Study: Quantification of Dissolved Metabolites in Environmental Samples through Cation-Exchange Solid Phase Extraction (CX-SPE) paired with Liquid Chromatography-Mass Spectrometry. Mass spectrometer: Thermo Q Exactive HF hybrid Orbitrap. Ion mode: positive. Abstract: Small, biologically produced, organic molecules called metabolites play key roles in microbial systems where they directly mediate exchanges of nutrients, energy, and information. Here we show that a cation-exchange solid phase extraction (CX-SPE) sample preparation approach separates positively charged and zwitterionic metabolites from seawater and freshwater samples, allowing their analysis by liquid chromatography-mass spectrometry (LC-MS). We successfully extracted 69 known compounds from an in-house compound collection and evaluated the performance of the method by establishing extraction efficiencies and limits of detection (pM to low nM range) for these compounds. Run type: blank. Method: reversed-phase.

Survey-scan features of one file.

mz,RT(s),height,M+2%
233.111,430,2.3e5,-
178.123,430,1.3e5,-
216.096,430,1.1e5,-
199.988,431,2.6e5,-
203.107,431,2.0e5,-
256.046,431,1.8e5,-
186.091,431,1.5e5,-
199.566,431,1.2e5,-
102.028,431,1.1e5,-
201.560,431,8.8e4,-
218.152,431,7.7e4,-
336.160,431,2.6e5,-
226.144,431,1.6e5,-
241.086,431,3.8e5,-
102.092,432,1.5e5,-
188.543,432,6.4e4,-
189.589,432,1.8e5,-
199.133,432,1.4e5,-
211.079,432,1.0e5,-
235.075,432,6.4e4,-
249.091,432,6.3e4,-
111.021,433,3.9e5,-
217.144,433,3.6e5,-
212.165,433,2.6e5,-
337.144,433,1.6e5,-
153.128,433,1.3e5,-
135.117,433,8.9e4,-
227.070,433,7.0e4,-
296.117,433,6.9e4,-
169.075,433,2.0e5,-
230.175,433,2.0e5,-
209.060,433,1.7e5,-
102.092,433,1.5e5,-
273.148,434,6.1e4,-
220.079,434,1.4e5,-
439.121,434,1.3e5,-
142.034,434,1.5e5,-
215.107,434,1.5e5,-
456.148,434,7.5e4,-
421.111,434,7.1e4,-
183.138,435,8.7e4,-
271.079,435,6.9e4,-
309.112,435,6.6e4,-
188.563,436,3.6e5,-
364.191,436,2.3e5,-
210.092,437,3.4e5,-
207.084,437,1.2e5,-
181.041,439,8.2e4,-
223.064,439,2.5e5,-
257.027,439,1.0e5,-
320.165,439,1.7e5,-
104.532,440,8.8e4,-
227.107,440,7.6e4,-
159.578,440,6.1e4,-
229.086,440,1.7e5,-
139.112,440,1.5e5,-
312.196,440,1.6e5,-
223.115,440,7.4e4,-
157.122,441,1.1e5,-
177.091,441,1.3e5,-
251.070,442,9.1e4,-
114.559,442,7.2e4,-
269.081,442,7.1e4,-
189.091,443,1.3e5,-
402.285,443,1.0e5,-
191.107,443,1.1e5,-
183.138,444,9.8e4,-
102.092,445,1.5e5,-
183.138,445,6.2e4,-
394.165,446,6.2e4,-
219.102,446,2.0e5,-
114.017,447,2.1e5,-
162.984,447,7.0e4,-
149.023,448,4.4e5,-
422.196,448,1.1e5,-
232.170,448,9.2e4,-
212.032,448,7.6e4,-
125.071,448,6.6e4,-
223.097,448,1.3e5,-
125.082,448,7.8e4,-
111.021,448,3.7e5,-
183.078,448,1.5e5,-
283.097,448,9.5e4,-
324.123,448,8.2e4,-
123.551,448,8.1e4,-
214.050,449,8.7e4,-
350.175,449,2.0e5,-
158.981,449,1.4e5,-
162.565,449,8.0e4,-
126.006,449,6.9e4,-
195.460,449,6.7e4,-
196.883,449,6.7e4,-
185.023,449,2.4e5,-
199.615,449,2.0e5,-
153.033,449,1.0e5,-
214.943,449,9.6e4,-
141.014,449,8.6e4,-
216.160,449,8.2e4,-
271.079,449,6.6e4,-
183.989,449,6.5e4,-
197.167,450,2.9e5,-
237.196,450,1.7e5,-
217.089,450,1.3e5,-
295.275,450,1.2e5,-
321.149,450,1.1e5,-
233.117,450,8.0e4,-
140.015,450,7.6e4,-
108.081,450,7.0e4,-
179.102,450,3.9e5,-
123.046,450,2.4e5,-
214.069,450,7.0e4,-
161.096,450,6.7e4,-
111.021,451,3.6e5,-
116.015,451,9.1e4,-
165.070,451,6.7e4,-
286.157,451,4.9e5,-
140.021,451,4.7e5,-
143.011,451,2.7e5,-
143.061,451,1.5e5,-
287.164,451,1.2e5,-
102.028,451,1.2e5,-
103.038,451,1.1e5,-
235.075,451,9.6e4,-
173.096,451,1.1e5,-
123.545,451,9.9e4,-
158.154,452,4.7e5,-
188.564,452,4.4e5,-
94.546,452,1.2e5,-
334.180,452,9.8e4,-
331.133,452,4.4e5,-
384.181,452,2.0e5,-
261.149,452,6.4e4,-
378.170,452,6.2e4,-
219.102,452,2.8e5,-
264.160,452,1.0e5,-
162.547,452,7.9e4,-
372.160,452,7.3e4,-
109.042,452,7.0e4,-
177.091,453,3.5e5,-
181.090,453,1.6e5,-
265.123,453,1.1e5,-
181.048,453,1.2e5,-
190.123,453,1.0e5,-
306.149,453,1.0e5,-
199.076,453,8.8e4,-
208.079,453,6.4e4,-
102.028,454,1.1e5,-
103.032,454,2.5e5,-
177.128,454,1.5e5,-
172.170,454,7.1e4,-
253.086,455,1.4e5,-
225.094,455,1.4e5,-
268.064,456,1.1e5,-
124.544,456,3.6e5,-
242.081,456,8.7e4,-
247.246,456,7.8e4,-
102.028,457,1.2e5,-
232.170,457,7.0e4,-
214.070,457,6.9e4,-
111.021,457,3.7e5,-
115.016,457,1.2e5,-
241.086,457,7.9e4,-
102.041,458,1.2e5,-
370.202,458,7.0e4,-
225.030,459,1.4e5,-
130.533,459,1.1e5,-
209.077,459,2.3e5,-
280.133,460,1.0e5,-
253.041,460,1.2e5,-
180.575,460,2.5e5,-
211.115,460,1.9e5,-
228.062,460,1.5e5,-
334.054,460,7.5e4,-
386.999,460,7.2e4,-
262.050,461,4.6e5,-
209.573,461,4.4e5,-
189.065,461,4.3e5,-
255.011,461,1.5e5,-
420.083,461,9.6e4,-
152.042,461,7.3e4,-
318.556,461,6.6e4,-
196.550,461,4.3e5,-
237.001,461,2.8e5,-
180.573,461,2.0e5,-
160.532,461,7.4e4,-
132.048,461,6.8e4,-
280.023,461,2.8e5,-
168.050,461,2.6e5,-
223.012,461,2.5e5,-
511.627,461,1.9e5,-
324.033,461,1.6e5,-
371.085,461,1.4e5,-
190.560,461,1.3e5,-
275.594,461,1.2e5,-
506.110,461,1.2e5,-
503.093,461,1.1e5,-
450.158,461,1.1e5,-
545.122,461,1.1e5,-
91.030,461,9.7e4,-
245.587,461,6.7e4,-
